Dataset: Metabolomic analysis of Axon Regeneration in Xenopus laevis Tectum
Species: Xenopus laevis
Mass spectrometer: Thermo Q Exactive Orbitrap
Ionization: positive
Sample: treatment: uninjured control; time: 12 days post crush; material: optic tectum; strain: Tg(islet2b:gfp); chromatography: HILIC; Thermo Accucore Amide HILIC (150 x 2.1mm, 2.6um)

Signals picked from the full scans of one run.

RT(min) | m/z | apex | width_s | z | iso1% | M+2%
2.77 | 390.335 | 8.7e4 | 20 | - | - | -
2.77 | 746.508 | 7.6e4 | 18 | - | - | -
2.77 | 273.102 | 7.6e4 | 24 | - | - | -
2.79 | 69.045 | 5.2e5 | 7 | - | - | -
2.79 | 838.534 | 4.4e5 | 18 | 1 | 69 | -
2.79 | 338.242 | 2.7e5 | 22 | - | - | -
2.79 | 300.288 | 2.1e5 | 18 | - | - | -
2.79 | 751.544 | 2.1e5 | 17 | - | - | -
2.79 | 271.318 | 8.6e4 | 23 | - | - | -
2.80 | 810.503 | 2.3e5 | 18 | - | - | -
2.82 | 273.083 | 8.4e5 | 16 | 1 | 11 | -
2.82 | 86.024 | 1.1e5 | 113 | - | - | -
2.84 | 84.058 | 7.4e5 | 7 | - | - | -
2.84 | 74.098 | 8.1e4 | 16 | - | - | -
2.84 | 379.163 | 7.7e4 | 18 | - | - | -
2.84 | 786.503 | 7.5e4 | 20 | - | - | -
2.86 | 272.257 | 1.0e6 | 17 | 1 | 20 | -
2.86 | 146.117 | 9.4e5 | 4 | - | - | -
2.86 | 837.522 | 9.1e5 | 18 | - | - | -
2.86 | 228.268 | 7.9e5 | 29 | 1 | 17 | -
2.86 | 344.226 | 6.3e5 | 17 | 1 | 21 | -
2.86 | 774.540 | 6.1e5 | 16 | 1 | 52 | -
2.86 | 346.309 | 5.9e5 | 17 | 1 | 24 | -
2.86 | 388.252 | 5.5e5 | 17 | 1 | 19 | -
2.86 | 790.535 | 5.3e5 | 14 | 1 | 48 | -
2.86 | 288.288 | 4.9e5 | 21 | 1 | 22 | -
2.86 | 298.345 | 4.7e5 | 18 | - | - | -
2.86 | 748.525 | 4.4e5 | 16 | 1 | 52 | -
2.86 | 750.541 | 4.4e5 | 15 | - | - | -
2.86 | 308.242 | 3.9e5 | 31 | - | - | -
2.86 | 348.325 | 3.8e5 | 17 | 1 | 26 | -
2.86 | 368.423 | 3.5e5 | 19 | 1 | 22 | -
2.86 | 340.392 | 3.4e5 | 17 | 1 | 26 | -
2.86 | 326.377 | 3.2e5 | 18 | 1 | 31 | -
2.86 | 314.340 | 3.0e5 | 16 | 1 | 23 | -
2.86 | 532.382 | 2.9e5 | 34 | 1 | 37 | -
2.86 | 200.236 | 2.5e5 | 16 | - | - | -
2.86 | 200.053 | 2.4e5 | 22 | - | - | -
2.86 | 214.252 | 2.4e5 | 14 | - | - | -
2.86 | 738.504 | 2.3e5 | 24 | 1 | 62 | -
2.86 | 762.504 | 1.9e5 | 15 | - | - | -
2.86 | 776.557 | 1.9e5 | 15 | 1 | 77 | -
2.86 | 340.320 | 1.9e5 | 20 | - | - | -
2.86 | 462.348 | 1.8e5 | 8 | - | - | -
2.86 | 522.317 | 1.7e5 | 18 | - | - | -
2.86 | 452.266 | 1.7e5 | 14 | - | - | -
2.86 | 374.340 | 1.6e5 | 17 | - | - | -
2.86 | 654.395 | 1.6e5 | 9 | - | - | -
2.86 | 610.369 | 1.6e5 | 17 | - | - | -
2.86 | 478.291 | 1.5e5 | 9 | - | - | -
2.86 | 566.343 | 1.5e5 | 18 | - | - | -
2.86 | 414.335 | 1.4e5 | 17 | - | - | -
2.86 | 608.383 | 1.4e5 | 16 | - | - | -
2.86 | 111.055 | 1.4e5 | 22 | - | - | -
2.86 | 336.236 | 1.4e5 | 21 | - | - | -
2.86 | 88.095 | 1.3e5 | 34 | - | - | -
2.86 | 91.054 | 1.2e5 | 25 | - | - | -
2.86 | 328.231 | 1.1e5 | 14 | - | - | -
2.86 | 635.364 | 1.0e5 | 29 | - | - | -
2.86 | 71.082 | 9.3e4 | 29 | - | - | -
2.86 | 374.261 | 9.1e4 | 13 | - | - | -
2.86 | 724.524 | 8.7e4 | 13 | - | - | -
2.86 | 119.118 | 8.5e4 | 13 | - | - | -
2.86 | 388.319 | 8.4e4 | 13 | - | - | -
2.86 | 362.304 | 8.4e4 | 35 | - | - | -
2.86 | 296.293 | 8.3e4 | 12 | - | - | -
2.86 | 708.508 | 7.5e4 | 22 | - | - | -
2.87 | 764.520 | 9.5e5 | 22 | - | - | -
2.87 | 272.099 | 7.4e5 | 24 | - | - | -
2.87 | 280.095 | 7.2e5 | 34 | 1 | 11 | -
2.87 | 300.200 | 7.1e5 | 16 | 1 | 12 | -
2.87 | 138.042 | 7.0e5 | 16 | - | - | -
2.87 | 212.148 | 6.8e5 | 36 | - | - | -
2.87 | 792.551 | 6.3e5 | 15 | 1 | 49 | 12
2.87 | 222.169 | 5.9e5 | 108 | - | - | -
2.87 | 236.150 | 5.2e5 | 27 | - | - | -
2.87 | 195.122 | 5.1e5 | 26 | - | - | -
2.87 | 71.024 | 5.0e5 | 10 | - | - | -
2.87 | 432.279 | 4.9e5 | 14 | 1 | 17 | -
2.87 | 251.184 | 4.2e5 | 36 | 1 | 13 | -
2.87 | 812.520 | 4.2e5 | 16 | 1 | 50 | -
2.87 | 240.180 | 4.0e5 | 23 | - | - | -
2.87 | 233.200 | 3.9e5 | 32 | - | - | -
2.87 | 282.314 | 3.4e5 | 5 | 1 | 20 | -
2.87 | 270.314 | 3.3e5 | 19 | - | - | -
2.87 | 476.305 | 3.2e5 | 15 | - | - | -
2.87 | 576.408 | 3.0e5 | 17 | - | - | -
2.87 | 488.356 | 2.9e5 | 15 | 1 | 34 | -
2.87 | 318.278 | 2.9e5 | 5 | - | - | -
2.87 | 312.361 | 2.9e5 | 18 | 1 | 30 | -
2.87 | 193.133 | 2.6e5 | 25 | - | - | -
2.87 | 620.434 | 2.5e5 | 19 | - | - | -
2.87 | 351.199 | 2.4e5 | 15 | - | - | -
2.87 | 114.128 | 2.3e5 | 34 | - | - | -
2.87 | 123.055 | 2.3e5 | 39 | - | - | -
2.87 | 664.460 | 2.2e5 | 16 | - | - | -
2.87 | 767.539 | 2.1e5 | 18 | - | - | -
2.87 | 233.174 | 2.1e5 | 42 | - | - | -
2.87 | 252.143 | 2.0e5 | 30 | - | - | -
2.87 | 196.205 | 1.9e5 | 20 | - | - | -
